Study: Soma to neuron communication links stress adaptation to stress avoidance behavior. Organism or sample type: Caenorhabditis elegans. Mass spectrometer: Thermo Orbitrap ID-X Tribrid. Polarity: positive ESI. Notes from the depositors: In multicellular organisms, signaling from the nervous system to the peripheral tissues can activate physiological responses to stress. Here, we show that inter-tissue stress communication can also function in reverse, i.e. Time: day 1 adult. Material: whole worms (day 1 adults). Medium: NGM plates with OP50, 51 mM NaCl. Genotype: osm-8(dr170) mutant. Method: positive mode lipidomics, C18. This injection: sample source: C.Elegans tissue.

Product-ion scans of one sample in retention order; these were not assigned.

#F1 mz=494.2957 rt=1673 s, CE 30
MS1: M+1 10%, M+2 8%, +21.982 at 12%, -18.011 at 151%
dominant (25-100%): [65.308 97.066 59.060 121.672 222.804 153.391]

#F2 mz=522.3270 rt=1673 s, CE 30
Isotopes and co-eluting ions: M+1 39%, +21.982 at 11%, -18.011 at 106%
dominant (25-100%): [88.112 97.065 70.043 79.910 297.016]

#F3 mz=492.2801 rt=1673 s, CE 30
dominant (25-100%): [59.060 97.065 74.096 88.112 403.935]

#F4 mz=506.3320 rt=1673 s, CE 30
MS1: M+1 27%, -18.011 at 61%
dominant (25-100%): [88.112 59.061 336.732 348.116]

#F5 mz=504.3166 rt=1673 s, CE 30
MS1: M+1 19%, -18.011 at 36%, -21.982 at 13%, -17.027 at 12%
dominant (25-100%): [88.112 193.995 99.044 97.064]

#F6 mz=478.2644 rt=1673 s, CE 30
dominant (25-100%): [99.044 88.112 123.080 191.178]

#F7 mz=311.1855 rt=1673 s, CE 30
dominant (25-100%): [68.983 71.244 57.578 51.034 54.538 71.631 175.977 135.744 215.289]

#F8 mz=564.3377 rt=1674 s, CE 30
dominant (25-100%): [113.060 88.111 147.807 97.065 179.157]

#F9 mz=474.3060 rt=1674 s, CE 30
dominant (25-100%): [88.112 74.096 316.163 59.060 145.939 113.841 203.811 339.193]

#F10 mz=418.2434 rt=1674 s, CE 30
dominant (25-100%): [88.112 74.096 59.060 232.079 220.187]

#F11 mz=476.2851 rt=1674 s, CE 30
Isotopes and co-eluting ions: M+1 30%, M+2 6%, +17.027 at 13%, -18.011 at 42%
dominant (25-100%): [88.112 74.096 97.064 380.237 102.127]

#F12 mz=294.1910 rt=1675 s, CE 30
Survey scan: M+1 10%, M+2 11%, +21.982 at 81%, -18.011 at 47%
dominant (25-100%): [114.655 72.750 64.320 79.506 166.273 52.880]

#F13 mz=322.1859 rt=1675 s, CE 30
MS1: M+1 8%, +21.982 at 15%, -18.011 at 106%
dominant (25-100%): [237.929 292.880]

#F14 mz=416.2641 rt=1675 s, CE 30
dominant (25-100%): [88.112 74.096 123.040 50.038]

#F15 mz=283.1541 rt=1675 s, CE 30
dominant (25-100%): [104.992 109.102 127.227 57.832 78.730 117.395 60.525 120.533]

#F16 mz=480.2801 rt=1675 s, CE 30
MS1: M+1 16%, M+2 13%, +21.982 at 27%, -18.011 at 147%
dominant (25-100%): [123.080 217.839 128.655 104.651]

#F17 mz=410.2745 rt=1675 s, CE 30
dominant (25-100%): [52.241 97.065 74.836 147.859 97.306]

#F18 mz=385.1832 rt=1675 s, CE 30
dominant (25-100%): [97.065 123.042 88.112 109.064 59.060 72.882 53.067]

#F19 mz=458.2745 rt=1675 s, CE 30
dominant (25-100%): [88.112 102.128 432.724 130.069 210.037 58.051]

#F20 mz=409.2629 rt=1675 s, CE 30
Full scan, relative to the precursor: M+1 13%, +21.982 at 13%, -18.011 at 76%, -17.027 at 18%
dominant (25-100%): [54.598 180.558 394.514 73.976 124.644]

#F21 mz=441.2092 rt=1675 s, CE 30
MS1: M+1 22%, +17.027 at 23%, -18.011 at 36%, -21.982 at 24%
dominant (25-100%): [143.460 129.739]

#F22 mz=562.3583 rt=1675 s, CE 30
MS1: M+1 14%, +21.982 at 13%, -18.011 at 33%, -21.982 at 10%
dominant (25-100%): [88.112 180.225 146.192 109.063]

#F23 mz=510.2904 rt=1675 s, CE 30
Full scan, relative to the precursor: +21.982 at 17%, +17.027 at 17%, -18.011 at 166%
dominant (25-100%): [99.178 72.789 227.319 144.546 69.490 78.501]

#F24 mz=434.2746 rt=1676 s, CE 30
dominant (25-100%): [74.096 88.112 99.043 412.276]

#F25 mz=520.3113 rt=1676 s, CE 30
dominant (25-100%): [102.127 88.112 97.064 208.100 123.124 83.101]

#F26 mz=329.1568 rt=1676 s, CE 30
dominant (25-100%): [255.121 96.163 131.226 128.312 85.985 60.788]

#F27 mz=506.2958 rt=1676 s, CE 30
dominant (25-100%): [88.112 99.044 97.065 123.081 64.990 85.065 65.984]

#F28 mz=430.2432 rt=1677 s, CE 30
dominant (25-100%): [88.112 176.677 276.954 76.634 159.502 54.300 60.408 133.130 159.518 129.750 82.858 60.876]

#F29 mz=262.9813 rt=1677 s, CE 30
intermediate (5-25%): [169.087 132.138 153.915]
dominant (25-100%): [104.992]

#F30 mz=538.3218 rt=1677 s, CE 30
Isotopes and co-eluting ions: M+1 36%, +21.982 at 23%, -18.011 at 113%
dominant (25-100%): [96.580 83.962 97.065 59.453 349.086 67.806 57.649]

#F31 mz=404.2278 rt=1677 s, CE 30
dominant (25-100%): [88.112 292.014 59.060 205.826 214.074 92.870]

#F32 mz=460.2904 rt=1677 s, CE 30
dominant (25-100%): [88.112 59.060 329.077 123.080 434.685 86.951 211.936]

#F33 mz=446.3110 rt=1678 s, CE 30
dominant (25-100%): [88.112 52.249 123.081 51.681]

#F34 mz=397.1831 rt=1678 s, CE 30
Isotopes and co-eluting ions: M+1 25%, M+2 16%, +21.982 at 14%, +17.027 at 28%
dominant (25-100%): [109.867 207.098 79.691 64.062 62.207]

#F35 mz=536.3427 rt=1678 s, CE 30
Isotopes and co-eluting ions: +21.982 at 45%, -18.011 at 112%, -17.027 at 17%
dominant (25-100%): [123.080 59.060 99.939 299.111 292.827 66.931]

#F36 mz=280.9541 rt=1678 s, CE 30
intermediate (5-25%): [60.961 196.955 165.116 70.985]
dominant (25-100%): [104.992]

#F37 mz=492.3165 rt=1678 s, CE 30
dominant (25-100%): [59.060 123.081 74.108 113.059 165.822 144.135 141.918]

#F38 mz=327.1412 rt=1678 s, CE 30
dominant (25-100%): [143.173 151.057 93.071]

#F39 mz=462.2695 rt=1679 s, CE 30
dominant (25-100%): [88.112 102.128 99.044 111.081 230.009 219.831 154.174]

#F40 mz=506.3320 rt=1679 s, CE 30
dominant (25-100%): [88.112 99.044 206.485 94.889 146.477 98.594 143.496 90.824]

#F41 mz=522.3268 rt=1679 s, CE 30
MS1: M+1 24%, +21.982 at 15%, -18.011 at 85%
dominant (25-100%): [495.709 97.065 263.306 390.416]

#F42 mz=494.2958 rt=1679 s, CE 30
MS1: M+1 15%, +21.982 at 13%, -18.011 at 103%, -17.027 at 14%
dominant (25-100%): [99.044 69.512 363.028 65.285 81.596 85.451 164.339 345.512]

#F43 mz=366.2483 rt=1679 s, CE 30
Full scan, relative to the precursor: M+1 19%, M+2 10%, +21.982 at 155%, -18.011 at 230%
dominant (25-100%): [55.017 330.090 59.903 89.071 257.903 219.835]

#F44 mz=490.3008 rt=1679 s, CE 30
dominant (25-100%): [88.112 74.096 59.060 117.882 414.851 103.136]

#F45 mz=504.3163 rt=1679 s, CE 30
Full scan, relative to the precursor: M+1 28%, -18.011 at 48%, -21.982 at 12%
dominant (25-100%): [88.112 59.060 102.202 73.643 89.335 55.591 356.750]

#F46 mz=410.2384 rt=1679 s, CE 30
dominant (25-100%): [123.081 211.289 68.418 115.442 85.868 355.273 91.454 50.543 69.672]

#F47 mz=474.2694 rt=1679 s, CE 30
dominant (25-100%): [88.112 389.156 59.060 453.833]

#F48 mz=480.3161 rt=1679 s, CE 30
dominant (25-100%): [245.231 101.032 229.077 73.011]

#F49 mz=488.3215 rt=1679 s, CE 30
dominant (25-100%): [88.112 81.539 85.743 123.103 167.692 131.818]

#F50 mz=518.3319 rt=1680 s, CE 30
dominant (25-100%): [88.111 59.060 75.026 99.035 218.127]

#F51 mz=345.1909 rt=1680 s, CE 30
dominant (25-100%): [167.794 54.368 50.413 116.655]

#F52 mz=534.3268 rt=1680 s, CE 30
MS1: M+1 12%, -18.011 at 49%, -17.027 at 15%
dominant (25-100%): [88.112 101.060 99.044 66.936]

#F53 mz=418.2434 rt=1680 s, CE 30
dominant (25-100%): [88.112 74.096 59.060 99.044]

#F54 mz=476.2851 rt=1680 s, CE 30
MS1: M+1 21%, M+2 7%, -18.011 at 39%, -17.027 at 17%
dominant (25-100%): [99.044 59.060 97.065 74.096 220.177 230.271]

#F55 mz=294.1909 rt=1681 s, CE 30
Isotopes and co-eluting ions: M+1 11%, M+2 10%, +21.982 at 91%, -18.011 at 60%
dominant (25-100%): [65.022 86.860 165.859 54.618 260.533]

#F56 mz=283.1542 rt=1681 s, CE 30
dominant (25-100%): [283.152 104.992 183.956 207.142 112.073 62.991]

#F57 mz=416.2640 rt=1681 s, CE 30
dominant (25-100%): [88.112 121.490 122.308 51.385 52.241 376.440 74.096 201.494]

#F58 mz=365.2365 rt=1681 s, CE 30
dominant (25-100%): [59.060 104.991 135.930 52.963]

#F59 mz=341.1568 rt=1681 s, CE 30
dominant (25-100%): [341.154 209.077 81.926 282.281 123.081 309.684]

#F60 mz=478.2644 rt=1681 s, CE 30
dominant (25-100%): [97.065 400.233 59.061 247.994 243.816]
